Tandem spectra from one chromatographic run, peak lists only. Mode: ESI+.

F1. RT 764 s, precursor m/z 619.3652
619.3686 (100), 617.3915 (40), 616.5828 (98), 560.4963 (63), 540.0016 (100), 537.3936 (65), 477.9884 (59), 435.2455 (43), 393.9657 (56), 188.0207 (41)

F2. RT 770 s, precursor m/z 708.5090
664.4562 (58), 663.4597 (51), 639.4866 (26), 608.3935 (43), 607.3916 (100), 552.3280 (25), 551.3282 (92), 495.2621 (60), 439.1989 (19), 164.0067 (19)

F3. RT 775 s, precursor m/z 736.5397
734.5356 (27), 696.4639 (28), 670.6091 (36), 607.3854 (44), 597.4951 (35), 575.5013 (33), 551.3331 (28), 184.0712 (40), 164.0060 (100), 140.8200 (28)

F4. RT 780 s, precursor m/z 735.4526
735.4582 (100), 695.4517 (36), 689.4612 (19), 663.4496 (22), 597.4863 (30), 575.5057 (22), 551.3265 (28), 184.0726 (65), 164.0098 (22), 120.9678 (20)

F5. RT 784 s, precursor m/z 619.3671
619.3688 (100), 617.5104 (27), 616.5832 (51), 615.5784 (27), 540.0033 (60), 494.0094 (28), 475.1893 (33), 455.9914 (29), 227.9497 (32), 207.8920 (33)

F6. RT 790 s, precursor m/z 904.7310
904.7427 (10), 738.5023 (11), 664.4524 (13), 663.4520 (29), 248.1658 (11), 247.1651 (37), 246.2406 (13), 243.2836 (51), 242.2840 (100), 121.1061 (11)

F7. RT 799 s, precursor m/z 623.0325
623.0289 (93), 558.0251 (25), 540.0080 (100), 477.9893 (34), 415.9693 (18), 351.9585 (17), 349.9754 (17), 331.9510 (24), 269.9301 (17), 125.9907 (26)

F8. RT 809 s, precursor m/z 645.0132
645.0087 (100), 584.7042 (70), 521.6771 (66), 511.8082 (66), 503.7632 (73), 374.1299 (92), 312.1609 (66), 279.8567 (71), 160.0593 (75), 95.0896 (79)

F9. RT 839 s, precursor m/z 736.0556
645.0103 (17), 644.1036 (11), 644.0124 (100), 622.0422 (17), 611.2290 (12), 592.8221 (10), 580.2188 (13), 525.2476 (11), 309.1759 (12), 115.0340 (22)

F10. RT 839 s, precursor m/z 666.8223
659.9985 (13), 623.0309 (22), 622.0294 (100), 601.7905 (14), 596.7004 (14), 586.4506 (11), 449.4773 (15), 427.8871 (12), 240.1310 (12), 99.0614 (11)

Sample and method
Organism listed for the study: Homo sapiens
Instrument: maXis
Preparation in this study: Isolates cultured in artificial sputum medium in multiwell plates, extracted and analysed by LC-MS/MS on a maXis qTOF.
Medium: artificial sputum medium
Material: culture
Dataset: CF Strains ASM Media
